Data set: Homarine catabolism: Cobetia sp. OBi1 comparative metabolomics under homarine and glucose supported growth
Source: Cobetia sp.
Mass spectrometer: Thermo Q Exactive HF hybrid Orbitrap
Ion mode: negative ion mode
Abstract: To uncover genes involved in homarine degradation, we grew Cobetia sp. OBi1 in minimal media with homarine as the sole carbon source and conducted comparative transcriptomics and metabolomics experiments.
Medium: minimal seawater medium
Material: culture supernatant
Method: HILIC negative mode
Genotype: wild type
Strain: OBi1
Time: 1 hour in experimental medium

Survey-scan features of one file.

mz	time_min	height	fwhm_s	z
85.999	0.09	1.2e7	5	-
80.964	0.09	6.3e6	10	-
226.054	0.09	1.8e6	9	1
72.992	0.09	5.6e5	3	-
87.008	0.09	5.3e5	4	-
61.987	0.10	3.9e7	6	-
83.024	0.10	3.6e6	3	-
107.035	0.10	3.1e6	6	-
116.928	0.10	2.7e6	38	-
184.007	0.10	2.0e6	9	1
91.029	0.10	1.8e6	3	-
146.965	0.10	1.7e6	4	-
132.056	0.10	1.5e6	4	-
145.051	0.10	1.4e6	3	-
136.051	0.10	1.3e6	4	-
122.035	0.10	1.3e6	4	-
148.051	0.10	1.1e6	3	-
134.035	0.10	1.1e6	3	-
163.062	0.10	9.7e5	3	-
131.036	0.10	9.3e5	4	-
209.949	0.10	8.7e5	3	-
95.024	0.10	8.4e5	3	-
82.029	0.10	8.3e5	3	-
110.035	0.10	6.7e5	3	-
65.997	0.10	6.6e5	3	-
121.051	0.10	6.6e5	3	-
120.056	0.10	6.6e5	4	-
105.045	0.10	6.6e5	3	-
90.009	0.10	6.5e5	3	-
175.062	0.10	6.5e5	3	-
150.067	0.10	6.1e5	3	-
98.024	0.10	6.1e5	4	-
123.055	0.10	5.9e5	3	-
85.028	0.10	5.9e5	39	-
125.035	0.10	5.7e5	3	-
124.051	0.10	5.6e5	3	-
94.029	0.10	5.4e5	4	-
133.051	0.10	5.3e5	3	-
159.067	0.10	5.2e5	3	-
111.055	0.10	5.2e5	3	-
171.067	0.10	5.2e5	4	-
157.051	0.10	5.0e5	4	-
96.959	0.14	1.1e6	13	-
135.944	0.17	1.8e6	21	-
73.028	0.17	4.7e5	67	-
137.940	0.22	7.4e5	57	-
157.015	0.29	7.9e5	254	-
80.964	0.50	1.6e6	5	-
194.906	0.53	6.3e5	71	-
107.035	0.56	1.1e6	8	-
65.013	0.56	9.5e5	4	-
91.029	0.56	8.6e5	16	-
132.056	0.56	7.1e5	9	-
237.125	0.59	4.7e5	77	-
61.987	0.65	5.0e6	5	-
135.944	0.65	1.6e6	22	-
80.964	0.65	1.6e6	18	-
65.013	0.71	5.7e5	6	-
61.987	0.80	4.4e6	17	-
80.964	0.97	1.2e6	11	-
132.056	0.97	7.4e5	9	-
107.035	0.99	1.2e6	9	1
116.928	1.00	1.1e6	43	-
65.013	1.00	6.8e5	4	-
145.051	1.00	5.7e5	6	-
92.024	1.00	5.4e5	4	-
80.964	1.04	1.1e6	4	-
83.024	1.07	1.4e6	15	-
135.944	1.13	1.6e6	131	-
80.964	1.13	1.1e6	6	-
96.976	1.13	6.1e5	72	-
248.974	1.14	1.3e7	89	-
61.987	1.14	4.7e6	13	-
172.957	1.25	1.1e6	78	-
107.035	1.33	1.2e6	4	-
132.056	1.33	8.2e5	4	-
120.056	1.33	5.6e5	3	-
80.964	1.45	1.0e6	13	-
326.086	1.47	1.0e6	8	1
274.999	1.48	1.9e6	9	1
237.129	1.51	1.3e6	6	1
253.087	1.55	5.4e6	7	1
298.055	1.56	1.7e6	7	1
209.097	1.56	6.0e5	7	-
157.123	1.58	2.0e6	7	-
221.082	1.58	1.1e6	6	-
227.038	1.59	5.5e6	7	1
283.265	1.59	2.3e6	276	1
202.108	1.59	8.3e5	4	-
194.082	1.59	7.8e5	8	-
267.067	1.59	6.0e5	7	-
171.139	1.59	4.6e5	11	-
61.995	1.61	1.0e7	249	-
256.237	1.61	5.6e5	127	-
143.107	1.62	1.2e6	8	-
121.029	1.62	6.1e5	8	-
177.092	1.62	4.5e5	8	-
212.075	1.64	1.4e9	10	1
141.000	1.64	3.3e6	10	-
213.023	1.64	2.0e6	7	-
211.282	1.64	1.2e6	9	-
212.873	1.64	1.2e6	9	-
148.112	1.64	1.0e6	9	-
253.051	1.64	7.4e5	6	-
63.961	1.64	6.9e5	6	-
227.663	1.64	6.8e5	11	-
210.060	1.64	6.7e5	12	-
93.034	1.64	5.2e5	10	-
92.050	1.64	4.8e5	9	-
198.059	1.65	9.4e5	8	-
135.035	1.65	7.0e5	10	-
241.018	1.67	1.4e6	6	-
411.058	1.67	4.5e5	83	-
215.002	1.69	1.0e6	6	-
339.201	1.69	4.8e5	7	-
185.118	1.70	1.3e6	7	-
61.987	1.72	5.1e6	36	-
207.082	1.72	1.0e6	6	-
137.940	1.72	7.0e5	86	-
95.979	1.73	9.8e5	99	-
62.996	1.75	7.7e6	254	-
181.991	1.75	5.5e6	6	1
228.070	1.75	2.3e6	11	-
129.091	1.75	9.0e5	6	-
225.056	1.75	7.0e5	8	-
145.086	1.75	5.1e5	5	-
173.118	1.76	2.2e6	6	-
232.968	1.78	1.2e6	6	-
207.012	1.79	1.2e6	5	-
107.035	1.79	6.6e5	10	-
227.002	1.81	4.9e5	9	-
182.155	1.84	4.9e6	12	1
171.102	1.84	3.0e6	12	1
76.969	1.84	2.1e6	106	-
230.013	1.84	5.0e5	6	-
243.034	1.85	6.8e5	6	-
75.008	1.87	6.5e5	230	-
187.134	1.87	6.1e5	10	-
134.060	1.88	9.2e5	7	1
199.007	1.90	1.2e8	6	1
165.055	1.90	5.8e6	6	1
215.002	1.90	1.1e6	7	1
193.050	1.90	1.1e6	5	-
399.022	1.90	6.5e5	4	-
166.014	1.90	5.0e5	7	-
457.076	1.90	4.8e5	6	-
237.077	1.91	9.1e5	7	-
135.044	1.91	5.8e5	14	-
115.076	1.93	8.8e6	5	1
61.987	1.93	3.4e6	4	-
183.102	1.93	1.6e6	6	1
372.973	1.93	4.6e5	9	-
159.102	1.96	1.6e6	6	1
138.019	1.97	2.3e6	6	-
171.012	1.97	5.7e5	5	-
107.035	1.99	7.6e5	4	-
132.056	1.99	5.5e5	4	-
255.233	2.00	3.0e6	430	-
131.071	2.00	9.9e5	6	-
149.076	2.00	6.0e5	6	-
226.011	2.00	5.1e5	5	-
148.070	2.00	5.1e5	8	-
184.991	2.02	3.4e7	7	1
156.012	2.03	1.4e7	258	-
61.987	2.05	3.8e6	7	-
107.035	2.05	1.5e6	4	-
157.086	2.05	1.2e6	11	-
132.056	2.05	8.6e5	6	-
91.029	2.05	7.3e5	11	-
120.056	2.05	6.2e5	7	-
158.008	2.05	6.2e5	125	-
210.060	2.05	4.9e5	22	-
92.050	2.05	4.6e5	9	-
213.023	2.06	4.7e5	6	-
173.118	2.08	1.9e6	10	1
80.964	2.09	1.2e6	28	-
169.087	2.12	9.1e5	5	1
95.979	2.15	9.6e5	17	-
96.976	2.15	6.7e5	48	-
237.125	2.17	6.7e5	13	-
61.987	2.18	4.3e6	14	-
101.060	2.18	3.7e6	5	1
171.066	2.18	1.0e6	5	-
137.076	2.21	3.3e6	5	1
91.021	2.21	3.1e6	5	-
145.086	2.21	2.0e6	4	1
143.071	2.21	1.4e6	5	-
167.087	2.21	8.4e5	7	1
136.070	2.21	7.7e5	5	-
200.129	2.21	6.2e5	4	-
157.050	2.21	6.0e5	4	-
156.996	2.21	4.6e5	5	-
159.102	2.23	2.7e6	4	1
129.055	2.23	1.5e6	5	-
121.029	2.23	1.5e6	4	-
117.055	2.23	7.5e5	4	-
187.097	2.23	6.9e5	4	-
312.171	2.23	5.6e5	5	-
158.986	2.23	5.2e5	4	-
383.970	2.23	5.1e5	4	1
